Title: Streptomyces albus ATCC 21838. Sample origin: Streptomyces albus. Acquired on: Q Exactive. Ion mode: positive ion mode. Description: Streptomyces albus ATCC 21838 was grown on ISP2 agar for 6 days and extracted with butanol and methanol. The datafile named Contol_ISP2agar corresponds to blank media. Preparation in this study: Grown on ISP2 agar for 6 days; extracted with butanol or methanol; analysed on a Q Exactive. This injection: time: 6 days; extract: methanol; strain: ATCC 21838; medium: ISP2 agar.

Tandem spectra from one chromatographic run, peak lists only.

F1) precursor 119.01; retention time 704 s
BEGIN PEAKS
1) 83.9304 / 62
2) 85.0074 / 999
3) 85.9462 / 59
4) 91.0547 / 893
5) 94.0127 / 82
6) 113.9639 / 115
END PEAKS

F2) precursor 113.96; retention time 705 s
BEGIN PEAKS
1) 90.9482 / 999
2) 91.0016 / 51
END PEAKS

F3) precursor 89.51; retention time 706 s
BEGIN PEAKS
1) 87.0045 / 999
END PEAKS

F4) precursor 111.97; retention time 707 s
BEGIN PEAKS
1) 88.0047 / 70
2) 88.9528 / 300
3) 89.0024 / 999
4) 98.0076 / 335
5) 111.9686 / 223
END PEAKS

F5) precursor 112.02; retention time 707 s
BEGIN PEAKS
1) 88.0047 / 70
2) 88.9529 / 265
3) 89.0024 / 999
4) 98.0077 / 286
END PEAKS

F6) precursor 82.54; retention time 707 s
BEGIN PEAKS
1) 80.0350 / 999
END PEAKS

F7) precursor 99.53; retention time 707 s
BEGIN PEAKS
1) 81.0704 / 34
2) 87.0046 / 103
3) 88.0047 / 999
4) 97.0099 / 391
END PEAKS

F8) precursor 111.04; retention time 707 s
BEGIN PEAKS
1) 87.0045 / 135
2) 88.0047 / 999
3) 97.0099 / 263
END PEAKS

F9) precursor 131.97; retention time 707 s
BEGIN PEAKS
1) 80.9932 / 40
2) 86.0969 / 68
3) 88.0047 / 335
4) 89.0024 / 122
5) 90.9037 / 442
6) 90.9481 / 344
7) 97.0099 / 108
8) 99.0036 / 185
9) 104.0090 / 35
10) 108.9139 / 31
11) 113.9639 / 999
12) 115.9642 / 113
13) 117.9595 / 34
14) 121.9661 / 89
15) 122.0193 / 453
END PEAKS

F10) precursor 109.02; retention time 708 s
BEGIN PEAKS
1) 81.0705 / 46
2) 86.0069 / 999
3) 88.9529 / 35
4) 95.0122 / 42
END PEAKS

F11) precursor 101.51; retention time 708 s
BEGIN PEAKS
1) 83.0497 / 482
2) 88.0237 / 335
3) 89.0024 / 119
4) 90.0012 / 999
5) 97.0081 / 407
6) 99.0064 / 347
END PEAKS

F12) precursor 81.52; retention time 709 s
BEGIN PEAKS
1) 80.9454 / 45
2) 81.0176 / 999
3) 81.0451 / 47
4) 81.0704 / 699
END PEAKS

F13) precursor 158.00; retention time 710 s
BEGIN PEAKS
1) 84.9603 / 31
2) 97.0081 / 264
3) 102.0918 / 173
4) 106.9923 / 863
5) 111.9686 / 160
6) 113.9642 / 57
7) 125.0026 / 999
8) 129.9790 / 42
9) 158.0031 / 50
END PEAKS

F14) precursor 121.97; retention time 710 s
BEGIN PEAKS
1) 80.9456 / 915
2) 98.9560 / 253
3) 116.9664 / 999
END PEAKS

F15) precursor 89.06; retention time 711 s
BEGIN PEAKS
1) 87.0045 / 999
END PEAKS

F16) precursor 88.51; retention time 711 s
BEGIN PEAKS
1) 86.0069 / 999
END PEAKS

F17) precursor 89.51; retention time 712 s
BEGIN PEAKS
1) 87.0045 / 999
END PEAKS

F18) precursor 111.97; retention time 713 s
BEGIN PEAKS
1) 88.0047 / 82
2) 88.9529 / 878
3) 89.0025 / 999
4) 97.0099 / 44
5) 98.0076 / 367
6) 106.9631 / 83
7) 107.0011 / 40
8) 111.9686 / 567
END PEAKS

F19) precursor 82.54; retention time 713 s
BEGIN PEAKS
1) 80.0351 / 999
2) 80.0584 / 114
3) 80.9455 / 122
END PEAKS

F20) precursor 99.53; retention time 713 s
BEGIN PEAKS
1) 80.9456 / 90
2) 81.0705 / 63
3) 87.0045 / 88
4) 88.0047 / 999
5) 97.0099 / 359
END PEAKS

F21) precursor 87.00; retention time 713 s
BEGIN PEAKS
1) 85.0074 / 999
END PEAKS

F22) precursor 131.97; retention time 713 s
BEGIN PEAKS
1) 80.9457 / 33
2) 80.9934 / 38
3) 86.0970 / 103
4) 88.0047 / 139
5) 89.0025 / 52
6) 90.9037 / 580
7) 90.9482 / 328
8) 97.0095 / 55
9) 99.0036 / 195
10) 104.0089 / 39
11) 108.9143 / 40
12) 113.9639 / 999
13) 115.9641 / 37
14) 116.9661 / 47
15) 121.9664 / 72
16) 122.0194 / 472
END PEAKS

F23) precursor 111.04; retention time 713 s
BEGIN PEAKS
1) 87.0045 / 167
2) 88.0047 / 999
3) 97.0099 / 284
END PEAKS

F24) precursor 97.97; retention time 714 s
BEGIN PEAKS
1) 86.0069 / 78
2) 87.0045 / 999
3) 90.9481 / 165
4) 96.0097 / 37
END PEAKS

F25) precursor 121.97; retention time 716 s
BEGIN PEAKS
1) 80.9456 / 938
2) 98.9560 / 249
3) 116.9664 / 999
END PEAKS

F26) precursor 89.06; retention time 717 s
BEGIN PEAKS
1) 87.0045 / 999
END PEAKS

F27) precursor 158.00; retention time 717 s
BEGIN PEAKS
1) 97.0080 / 268
2) 102.0917 / 112
3) 106.9923 / 814
4) 111.9686 / 148
5) 113.9640 / 38
6) 125.0026 / 999
7) 129.9789 / 42
8) 158.0030 / 49
END PEAKS

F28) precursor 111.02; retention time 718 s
BEGIN PEAKS
1) 87.0046 / 202
2) 88.0047 / 999
3) 93.0704 / 32
4) 97.0099 / 319
END PEAKS

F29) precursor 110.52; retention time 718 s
BEGIN PEAKS
1) 87.0045 / 999
2) 88.0047 / 146
3) 90.9482 / 43
4) 96.0097 / 50
5) 97.0100 / 33
END PEAKS

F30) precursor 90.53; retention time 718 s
BEGIN PEAKS
1) 84.9462 / 107
2) 87.0045 / 93
3) 88.0047 / 999
END PEAKS
